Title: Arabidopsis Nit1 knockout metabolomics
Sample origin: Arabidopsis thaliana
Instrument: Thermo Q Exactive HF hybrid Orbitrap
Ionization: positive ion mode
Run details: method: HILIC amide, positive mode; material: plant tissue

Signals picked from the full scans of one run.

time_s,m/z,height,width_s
478,323.1243,2.4e6,3
478,227.1141,1.3e6,3
478,515.2605,1.2e6,3
478,553.1434,1.1e6,2
478,365.0850,1.1e6,2
478,349.1112,1.1e6,3
479,300.1292,4.9e6,3
479,86.0602,3.2e6,3
479,206.0848,2.6e6,2
479,365.1823,2.5e6,2
479,173.0559,2.4e6,5
479,197.1731,2.2e6,50
479,241.0743,1.8e6,9
479,303.1377,1.5e6,3
479,353.1346,1.1e6,2
479,131.0817,1.0e6,2
479,114.0551,9.9e5,9
479,247.1292,9.8e5,2
479,332.1455,6.2e6,3
479,286.1764,3.2e6,4
479,265.0678,3.0e6,3
479,176.1031,1.9e6,7
479,91.0520,1.9e6,3
479,218.1269,1.4e6,2
479,337.1398,2.9e6,3
479,436.1453,2.4e6,3
479,366.1697,1.4e6,3
479,304.1772,1.2e6,3
480,357.2137,2.4e6,3
480,397.1537,1.5e6,3
480,260.1608,1.4e6,3
480,198.0875,5.2e6,3
480,259.1405,1.6e6,3
480,419.1121,1.2e6,3
480,258.0976,1.1e6,4
481,280.1394,7.2e6,5
481,194.1025,5.7e6,6
481,266.1601,3.8e6,2
481,187.1079,1.5e6,5
481,262.1288,1.5e6,4
481,245.1497,1.4e6,3
481,407.0776,1.3e6,2
481,391.1036,1.2e6,2
481,176.0919,8.0e6,4
481,162.0761,7.3e6,6
481,180.0868,5.5e6,6
481,256.0818,4.8e6,3
481,120.0656,4.6e6,3
481,130.0500,3.0e6,3
481,129.1023,2.8e6,5
481,203.1028,2.8e6,3
481,294.1186,1.7e6,3
481,319.1002,1.2e6,3
481,242.0661,1.2e6,4
482,541.1824,3.2e6,3
482,100.0758,7.9e6,10
482,275.1240,4.2e6,3
482,341.0959,1.3e6,2
482,231.0979,1.2e6,9
482,357.0694,1.1e6,2
483,187.1555,6.5e6,3
483,116.0707,5.8e6,11
483,123.0652,2.4e6,2
483,381.0619,1.9e6,3
483,319.1138,1.4e6,3
483,372.0839,9.6e5,2
483,323.0742,7.3e6,4
483,374.1660,7.1e6,4
483,205.1185,4.5e6,4
483,285.1183,2.3e6,4
483,365.0880,2.1e6,3
483,184.1810,1.7e6,3
483,102.0915,1.5e6,3
483,360.1324,1.1e6,3
483,432.2078,9.0e5,3
484,302.1448,7.8e6,4
484,305.1457,1.4e6,4
484,349.1146,1.3e6,3
484,215.1138,1.2e6,3
484,158.0272,6.2e6,7
484,212.0226,1.8e6,3
484,129.0659,1.6e6,2
485,258.1185,2.6e6,3
485,330.1761,1.9e6,4
485,112.9999,1.8e6,2
485,330.1397,1.4e6,3
485,223.0815,1.1e6,3
485,279.1190,1.0e6,5
485,146.0811,7.7e6,3
485,233.0923,6.6e6,3
485,130.0500,6.0e6,5
485,147.0765,4.1e6,15
485,395.1930,4.0e6,3
485,248.1131,3.0e6,3
485,263.0741,2.8e6,3
485,192.0868,2.1e6,5
485,192.0690,2.0e6,3
485,174.0763,1.1e6,4
485,326.1085,9.0e5,3
485,280.0853,5.5e6,3
485,413.1059,2.0e6,2
485,228.1709,1.8e6,3
485,230.1138,1.4e6,3
485,325.1430,1.4e6,2
485,282.1185,1.0e6,2
486,254.0873,1.4e6,5
486,408.1446,1.2e6,3
486,240.2073,1.0e6,3
486,134.0973,2.3e6,3
486,209.0845,1.3e6,3
486,202.1076,9.9e5,3
487,130.0693,5.7e6,3
487,83.0605,2.7e6,3
487,429.1330,1.8e6,3
487,435.1879,9.6e5,2
487,404.1767,6.1e6,3
487,249.1084,3.5e6,5
487,303.1666,2.1e6,2
487,200.1760,1.6e6,2
487,197.0898,1.4e6,2
487,275.0167,1.0e6,8
488,217.1186,4.5e6,3
488,112.0758,3.5e6,3
488,356.1192,2.4e6,3
488,70.0653,2.3e6,3
488,112.0871,2.1e6,4
488,98.0602,1.8e6,33
488,230.1979,1.6e6,3
488,265.1220,1.5e6,3
488,360.1505,1.5e6,2
488,272.1609,1.2e6,2
488,259.0428,1.2e6,8
488,349.2086,1.2e6,2
488,208.0820,1.0e6,3
488,213.0640,9.1e5,3
488,213.0873,9.0e5,7
488,235.0927,9.0e5,2
488,416.1768,2.0e6,3
488,222.0799,1.1e6,4
488,319.1005,1.0e6,3
488,335.0742,1.0e6,3
488,329.1348,1.2e6,3
489,306.0489,4.1e6,3
489,177.0872,3.7e6,4
489,84.0445,2.6e6,8
489,164.0707,2.4e6,3
489,162.0949,2.2e6,3
489,419.1454,1.6e6,2
489,494.1874,1.5e6,3
489,150.0762,1.1e6,6
489,187.1079,4.2e6,4
491,203.1141,6.4e6,3
491,278.1238,5.3e6,8
491,219.0978,4.2e6,6
491,286.0925,2.7e6,5
491,184.0721,2.6e6,3
491,286.1416,1.4e6,3
491,245.0060,1.3e6,2
491,229.0322,1.3e6,2
491,259.0929,1.3e6,5
491,416.1191,9.5e5,4
491,277.1034,3.7e6,2
491,349.1722,1.2e6,5
492,222.0978,3.2e6,5
492,241.0821,2.1e6,5
492,204.0870,2.0e6,6
492,252.1080,1.5e6,4
492,131.1293,1.0e6,5
492,252.1267,9.0e5,3
492,101.0421,8.8e5,17
492,239.0586,1.4e6,7
492,135.0846,5.7e6,1
492,247.1291,3.6e6,3
492,261.1085,2.5e6,2
492,124.0394,2.5e6,1
492,432.2457,1.4e6,3
492,165.0871,9.3e5,3
493,116.0707,7.4e6,6
493,71.0493,1.2e6,3
493,74.0965,3.2e6,14
493,502.2625,2.9e6,2
493,118.0864,2.9e6,15
493,527.1671,1.3e6,2
493,344.0758,1.3e6,5
493,188.0919,9.3e5,2
494,102.0551,5.2e6,2
494,314.1097,4.4e6,4
494,161.0922,3.7e6,4
494,132.0479,3.2e6,16
494,346.0552,2.4e6,3
494,102.1279,1.1e6,49
495,100.0758,8.1e6,6
496,64.0190,5.7e6,4
496,64.0201,3.5e6,3
496,73.0289,1.5e6,4
496,245.1610,1.5e6,5
496,331.1503,4.8e6,3
496,118.0652,2.1e6,14
496,199.1887,1.4e6,49
496,342.0612,9.2e5,5
